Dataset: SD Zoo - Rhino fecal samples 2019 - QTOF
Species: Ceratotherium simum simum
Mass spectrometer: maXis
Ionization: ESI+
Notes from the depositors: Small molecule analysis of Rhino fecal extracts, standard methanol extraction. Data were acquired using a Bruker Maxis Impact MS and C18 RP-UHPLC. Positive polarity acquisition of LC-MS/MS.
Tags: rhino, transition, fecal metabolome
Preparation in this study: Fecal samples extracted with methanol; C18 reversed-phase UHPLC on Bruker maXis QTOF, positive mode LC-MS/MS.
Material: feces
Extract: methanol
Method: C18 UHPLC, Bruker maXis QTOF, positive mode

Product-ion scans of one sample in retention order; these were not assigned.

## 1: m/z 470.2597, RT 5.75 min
#mz,RA
97.1012,59
98.9846,67
121.1034,59
155.0138,139
229.2206,77
283.2377,141
284.1607,59
285.2463,999
286.2492,189
298.2424,85

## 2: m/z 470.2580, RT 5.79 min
#mz,RA
133.1032,78
155.0127,147
161.1342,100
173.0210,84
175.1505,76
211.2103,76
285.2470,999
286.2514,274
287.2528,102
298.2421,144

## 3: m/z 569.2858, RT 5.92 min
#mz,RA
135.1158,14
138.0615,20
197.0839,14
206.0898,20
273.1842,14
293.1354,14
523.2427,55
524.2504,15
567.2759,30
569.2861,999

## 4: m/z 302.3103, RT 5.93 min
#mz,RA
88.0776,201
93.0730,50
106.0877,99
109.1031,47
199.0671,47
258.2808,42
284.3032,142
302.3090,999

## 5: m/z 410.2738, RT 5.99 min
#mz,RA
84.0827,28
98.9849,19
155.0127,39
238.2567,999
239.2606,132
256.2675,214
257.2704,42
336.2354,43
392.2616,63
410.2758,48

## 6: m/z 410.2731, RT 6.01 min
#mz,RA
97.1036,27
149.0990,20
155.0116,51
238.2565,999
239.2595,174
256.2672,227
257.2704,57
336.2339,58
392.2577,38
410.2740,58

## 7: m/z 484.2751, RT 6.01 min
#mz,RA
88.0415,78
95.0876,59
98.9861,52
106.0526,41
155.0131,142
173.0220,43
297.2475,97
299.2622,999
300.2660,283
312.2592,110

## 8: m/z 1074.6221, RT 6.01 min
#mz,RA
461.2652,96
588.3281,221
589.3304,115
701.4125,218
702.4113,122
848.4510,146
961.5361,247
962.5476,116
1010.6285,120
1074.6217,999

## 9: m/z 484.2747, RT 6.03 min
#mz,RA
88.0407,155
98.9866,120
109.1017,101
130.0524,259
142.0523,118
155.0127,187
173.0229,152
299.2621,999
300.2666,312
312.2600,135

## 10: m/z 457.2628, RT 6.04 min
#mz,RA
95.0867,48
98.9853,117
109.1019,46
155.0126,154
173.0255,74
189.1673,54
211.2112,80
285.2468,999
286.2496,210
395.1854,67

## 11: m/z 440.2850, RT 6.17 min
#mz,RA
95.0869,61
98.9855,388
145.1012,43
155.0124,999
156.0187,44
173.0234,69
268.2706,55
299.2630,380
300.2668,98
383.1893,45

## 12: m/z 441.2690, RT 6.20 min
#mz,RA
95.0884,42
98.9856,363
123.0427,71
133.1048,42
155.0122,999
173.0207,50
201.1683,44
299.2644,175
300.2664,82
439.2839,44

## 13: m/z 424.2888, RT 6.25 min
#mz,RA
98.0969,32
155.0106,73
237.1148,70
252.2726,999
253.2748,187
270.2836,201
271.2874,60
350.2533,95
406.2805,47
424.2854,52

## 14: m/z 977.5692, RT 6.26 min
#mz,RA
211.1457,197
261.1286,198
358.2190,419
360.2018,197
471.3081,322
618.3449,326
731.4231,248
830.4962,402
831.5002,198
977.5687,999

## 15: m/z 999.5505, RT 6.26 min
#mz,RA
401.2972,35
424.2940,57
935.5533,701
936.5553,473
937.5590,117
938.5715,47
999.5504,999

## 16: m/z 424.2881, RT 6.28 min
#mz,RA
107.0879,35
145.0999,38
155.0113,58
252.2719,999
253.2759,225
270.2820,207
271.2844,41
350.2454,65
406.2757,50
424.2870,63

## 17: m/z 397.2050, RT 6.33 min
#mz,RA
119.0846,46
123.1153,38
147.1198,40
161.1346,30
195.1036,32
209.0843,57
223.1044,31
237.1110,30
268.2277,36
397.2058,999

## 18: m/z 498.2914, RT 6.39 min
#mz,RA
98.9840,94
123.0422,81
155.0140,187
173.0230,122
239.2370,87
313.2786,999
314.2837,261
326.2730,197
495.3600,112
496.3587,98

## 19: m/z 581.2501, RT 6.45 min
#mz,RA
179.0710,50
205.1633,48
323.1561,44
508.1832,43
508.2209,156
509.2195,46
521.2318,50
579.3242,42
579.3834,48
581.2490,999

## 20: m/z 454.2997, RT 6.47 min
#mz,RA
98.9850,416
121.1047,77
133.1033,81
155.0122,999
156.0162,90
173.0245,87
313.2772,441
314.2792,114
397.2047,120
398.2095,93

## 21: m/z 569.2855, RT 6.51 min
#mz,RA
109.1026,59
123.0436,83
165.0563,45
195.1010,63
237.1132,46
397.1947,55
551.2691,121
567.2680,127
567.3802,157
569.2845,999

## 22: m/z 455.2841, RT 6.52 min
#mz,RA
98.9855,433
109.1031,46
119.0866,47
121.1017,48
123.0435,43
149.1369,42
155.0127,999
173.0227,152
313.2795,85
453.3003,85

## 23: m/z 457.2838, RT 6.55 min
#mz,RA
98.9860,415
109.1021,38
119.0850,37
123.1195,41
155.0125,797
156.0185,48
173.0242,95
189.1667,40
229.0509,41
457.2842,999

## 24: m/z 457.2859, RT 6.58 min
#mz,RA
98.9854,314
123.0452,49
133.1037,50
155.0125,742
161.1349,36
173.0228,56
193.0893,32
197.0812,31
229.0512,38
457.2836,999

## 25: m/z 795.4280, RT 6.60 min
#mz,RA
123.0441,63
275.2083,60
323.1503,74
397.2009,52
499.2485,50
792.4832,47
795.4294,999

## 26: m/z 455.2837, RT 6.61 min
#mz,RA
98.9846,401
107.0870,61
121.1044,66
155.0120,999
161.1003,56
173.0244,98
189.1650,77
201.1665,59
203.1853,57
229.0477,72

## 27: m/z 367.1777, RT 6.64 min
#mz,RA
121.0651,54
137.0591,62
139.0740,45
151.0788,64
179.1066,39
237.1118,60
347.2661,256
348.2700,92
365.1386,45
365.2727,999

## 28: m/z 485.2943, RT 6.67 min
#mz,RA
173.0258,87
175.1489,62
187.1527,55
209.0802,72
255.1293,70
311.2610,90
313.2802,999
314.2823,160
325.1624,49
483.3069,112

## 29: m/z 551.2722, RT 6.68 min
#mz,RA
107.0858,60
123.0417,63
125.0984,51
209.0833,87
295.1554,71
315.1711,52
407.2367,58
512.3344,103
549.3472,101
551.2745,999

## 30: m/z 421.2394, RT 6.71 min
#mz,RA
141.0921,93
146.9833,520
203.0495,169
212.1711,47
221.0587,348
321.1478,639
322.1564,116
419.1896,139
419.3151,43
421.2392,999

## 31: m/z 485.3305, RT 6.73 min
#mz,RA
95.0870,62
98.9870,64
155.0118,104
187.1495,48
239.2410,46
247.0616,40
313.2781,999
314.2828,211
315.2885,51
421.3194,33

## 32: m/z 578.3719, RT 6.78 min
#mz,RA
102.0651,32
109.1016,19
123.0424,33
153.0574,20
171.1014,19
177.1160,30
221.1220,22
575.3766,31
576.3526,30
578.3737,999

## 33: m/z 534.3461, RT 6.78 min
#mz,RA
89.0627,31
133.0863,27
137.0579,18
167.0926,18
237.1158,25
448.2405,19
531.3239,35
532.3351,22
532.3769,19
534.3465,999

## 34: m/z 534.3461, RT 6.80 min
#mz,RA
89.0605,19
107.0866,12
123.0417,12
133.0887,44
144.0784,16
177.1128,20
531.3377,16
531.8408,12
532.3445,14
534.3464,999

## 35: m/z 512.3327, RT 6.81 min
#mz,RA
89.0610,40
123.0436,17
133.0885,51
144.0774,20
157.1079,17
237.1125,21
425.7215,16
509.3263,55
509.8229,19
512.3325,999

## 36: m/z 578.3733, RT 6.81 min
#mz,RA
89.0606,24
133.0873,74
153.0516,20
177.1150,39
301.1392,18
331.1847,18
575.3668,21
575.4004,23
575.8554,16
578.3721,999

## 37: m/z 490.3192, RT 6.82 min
#mz,RA
89.0606,28
133.0875,60
135.1186,16
137.1001,22
177.1134,21
197.0812,29
209.0808,16
487.3066,25
487.8125,50
490.3186,999

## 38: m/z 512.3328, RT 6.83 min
#mz,RA
89.0613,42
102.0682,17
133.0860,55
144.0784,14
171.1023,16
177.1157,21
237.1069,15
509.3300,40
509.8202,15
512.3316,999

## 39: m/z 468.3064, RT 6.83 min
#mz,RA
87.0445,29
133.0900,58
177.1169,28
195.1003,35
237.1112,31
355.0818,34
381.2032,28
411.2184,49
465.2948,76
468.3058,999

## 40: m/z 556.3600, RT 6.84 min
#mz,RA
449.2390,34
495.2854,36
523.2774,220
524.2807,97
525.2937,94
526.2976,29
535.2817,29
553.2904,999
554.2925,646
556.3592,338

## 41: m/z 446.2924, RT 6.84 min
#mz,RA
89.0619,51
123.0803,40
133.0831,115
149.0968,75
277.1029,46
337.1750,82
405.1981,78
423.2155,103
443.7794,45
446.2904,999

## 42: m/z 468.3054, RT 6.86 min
#mz,RA
89.0616,115
133.0875,154
177.1149,54
193.0864,35
237.1130,40
381.2050,52
411.2202,76
465.2971,58
465.7959,49
468.3038,999

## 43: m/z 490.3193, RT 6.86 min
#mz,RA
89.0619,64
159.1184,29
319.1403,36
406.2102,22
423.2199,22
441.2281,22
487.2709,24
487.3310,69
488.3370,49
490.3185,999

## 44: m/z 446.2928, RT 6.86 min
#mz,RA
89.0602,150
133.0905,61
149.1360,67
227.1843,42
241.2005,42
327.2313,46
423.2131,68
443.2831,77
443.3226,45
446.2916,999

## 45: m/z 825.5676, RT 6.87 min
#mz,RA
89.0610,12
133.0894,8
137.0600,10
177.1115,15
205.0473,8
237.1138,8
263.1641,9
367.1865,11
823.4935,9
825.5684,999

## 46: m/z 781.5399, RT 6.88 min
#mz,RA
209.0815,11
237.1126,10
395.1992,8
411.2187,7
421.2405,11
781.5417,999

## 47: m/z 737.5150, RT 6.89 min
#mz,RA
291.1360,12
311.1501,10
347.2648,12
735.3934,10
735.4998,28
737.5147,999

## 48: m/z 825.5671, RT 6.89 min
#mz,RA
341.1811,18
825.5679,999

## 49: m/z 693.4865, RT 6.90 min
#mz,RA
123.0441,23
365.1968,25
690.4573,20
691.4286,45
693.4858,999

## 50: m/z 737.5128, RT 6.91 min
#mz,RA
735.4171,29
735.4891,32
737.5143,999

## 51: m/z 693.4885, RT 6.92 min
#mz,RA
209.0805,36
364.1889,33
388.2422,39
691.4469,66
693.4860,999

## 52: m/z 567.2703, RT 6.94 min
#mz,RA
467.2490,32
479.2198,42
493.2304,26
523.2778,117
524.2869,44
538.2247,32
539.2671,96
540.2791,26
565.2530,677
567.2680,999

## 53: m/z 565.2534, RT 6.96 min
#mz,RA
493.2699,14
506.2383,31
507.2411,13
521.2609,10
522.2649,5
536.2082,5
537.2563,23
538.2496,9
547.2495,6
565.2529,999

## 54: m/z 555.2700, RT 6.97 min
#mz,RA
123.0434,85
464.2207,55
465.2378,75
523.2790,86
525.2910,87
537.2570,54
552.2643,52
553.2898,999
553.3949,155
555.2677,729

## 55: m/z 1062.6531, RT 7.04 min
#mz,RA
295.1495,8
539.8135,10
565.2549,14
1062.6525,999

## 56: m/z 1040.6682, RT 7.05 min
#mz,RA
489.2581,180
602.3430,384
603.3442,193
715.4248,303
716.4315,163
828.5156,313
829.5182,172
941.5992,507
942.6063,283
1040.6681,999

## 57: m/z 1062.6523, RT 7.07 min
#mz,RA
540.3134,6
1059.7158,8
1062.6532,999

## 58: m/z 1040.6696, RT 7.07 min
#mz,RA
342.1854,170
489.2554,277
602.3457,305
715.4302,398
716.4335,220
828.5166,425
829.5116,306
941.5995,504
942.6032,303
1040.6693,999

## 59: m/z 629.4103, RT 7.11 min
#mz,RA
133.0900,58
137.0585,57
177.1145,47
197.0813,74
237.1079,49
626.4058,62
627.2850,39
627.3324,99
627.4337,380
629.4091,999

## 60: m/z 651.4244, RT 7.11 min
#mz,RA
123.0436,49
133.0879,77
137.0576,59
648.0724,80
648.4106,72
648.4815,40
649.3387,47
649.3885,41
649.4562,310
651.4213,999
